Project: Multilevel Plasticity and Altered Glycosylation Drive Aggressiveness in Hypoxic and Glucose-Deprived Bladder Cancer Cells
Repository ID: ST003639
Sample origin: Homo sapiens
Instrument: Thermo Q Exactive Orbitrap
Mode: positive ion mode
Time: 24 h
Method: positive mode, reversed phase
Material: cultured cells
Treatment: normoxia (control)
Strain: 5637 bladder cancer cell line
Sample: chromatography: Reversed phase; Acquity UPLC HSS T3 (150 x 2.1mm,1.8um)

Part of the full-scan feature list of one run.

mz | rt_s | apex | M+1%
143.085 | 949 | 3.2e5 | -
110.519 | 949 | 1.9e5 | -
183.985 | 949 | 1.6e5 | -
325.920 | 949 | 1.4e5 | -
296.964 | 949 | 1.2e5 | -
175.054 | 949 | 1.1e5 | -
110.060 | 949 | 7.9e4 | -
184.003 | 950 | 2.5e5 | -
176.032 | 950 | 1.8e5 | -
339.138 | 950 | 1.7e5 | -
157.011 | 950 | 1.1e5 | -
228.117 | 950 | 9.3e4 | -
155.987 | 951 | 1.5e5 | -
174.953 | 951 | 1.3e5 | -
74.033 | 951 | 8.4e4 | -
170.096 | 951 | 8.0e4 | -
130.977 | 952 | 1.5e5 | -
108.001 | 952 | 1.2e5 | -
98.515 | 952 | 1.1e5 | -
392.865 | 952 | 9.0e4 | -
183.051 | 952 | 8.0e4 | -
127.967 | 954 | 1.6e5 | -
265.966 | 954 | 1.5e5 | -
296.918 | 954 | 1.4e5 | -
236.951 | 954 | 1.4e5 | -
237.971 | 954 | 1.2e5 | -
113.977 | 954 | 1.1e5 | -
188.472 | 954 | 1.0e5 | -
98.539 | 954 | 9.2e4 | -
89.530 | 954 | 8.7e4 | -
121.027 | 955 | 3.5e5 | -
113.960 | 955 | 2.7e5 | -
153.982 | 955 | 1.3e5 | -
120.019 | 955 | 1.2e5 | -
351.839 | 955 | 8.0e4 | -
147.971 | 956 | 3.2e5 | -
113.932 | 956 | 3.1e5 | -
167.982 | 956 | 2.7e5 | -
153.011 | 956 | 2.2e5 | -
142.995 | 956 | 2.1e5 | -
170.469 | 956 | 1.6e5 | -
119.990 | 956 | 1.4e5 | -
172.054 | 956 | 1.4e5 | -
154.940 | 956 | 1.3e5 | -
171.933 | 956 | 1.1e5 | -
172.990 | 956 | 1.1e5 | -
122.028 | 956 | 1.0e5 | -
98.487 | 956 | 9.7e4 | -
113.968 | 957 | 3.0e5 | -
113.960 | 957 | 2.9e5 | -
242.035 | 957 | 2.3e5 | -
214.003 | 957 | 2.1e5 | -
206.434 | 957 | 1.8e5 | -
173.013 | 957 | 1.5e5 | -
141.965 | 957 | 1.5e5 | -
120.028 | 957 | 1.3e5 | -
193.929 | 957 | 7.8e4 | -
132.976 | 957 | 7.6e4 | -
136.016 | 959 | 2.0e5 | -
249.970 | 959 | 2.0e5 | -
186.009 | 959 | 1.6e5 | -
214.456 | 959 | 1.3e5 | -
257.071 | 959 | 1.3e5 | -
173.981 | 959 | 9.7e4 | -
199.013 | 959 | 8.6e4 | -
404.816 | 959 | 8.0e4 | -
113.931 | 960 | 3.3e5 | -
202.948 | 960 | 2.3e5 | -
153.998 | 960 | 1.2e5 | -
83.039 | 960 | 1.1e5 | -
98.516 | 960 | 1.1e5 | -
115.968 | 960 | 1.0e5 | -
231.055 | 960 | 1.0e5 | -
208.980 | 960 | 9.7e4 | -
494.811 | 961 | 1.7e5 | -
132.971 | 961 | 1.4e5 | -
172.001 | 961 | 1.0e5 | -
281.165 | 961 | 7.7e4 | -
128.956 | 961 | 7.0e4 | -
172.993 | 962 | 2.5e5 | -
139.982 | 962 | 1.9e5 | -
273.893 | 962 | 1.8e5 | -
237.935 | 962 | 1.3e5 | -
162.998 | 962 | 1.0e5 | -
196.045 | 962 | 8.2e4 | -
113.996 | 964 | 3.2e5 | -
131.006 | 964 | 2.3e5 | -
130.961 | 964 | 1.8e5 | -
167.954 | 964 | 1.2e5 | -
89.510 | 964 | 9.8e4 | -
229.039 | 965 | 1.3e5 | -
259.050 | 965 | 1.1e5 | -
150.951 | 965 | 1.1e5 | -
292.060 | 965 | 7.4e4 | -
127.047 | 966 | 1.0e5 | -
202.012 | 966 | 9.7e4 | -
132.965 | 966 | 9.5e4 | -
208.420 | 967 | 1.2e5 | -
194.926 | 967 | 9.1e4 | -
181.159 | 967 | 6.5e4 | -
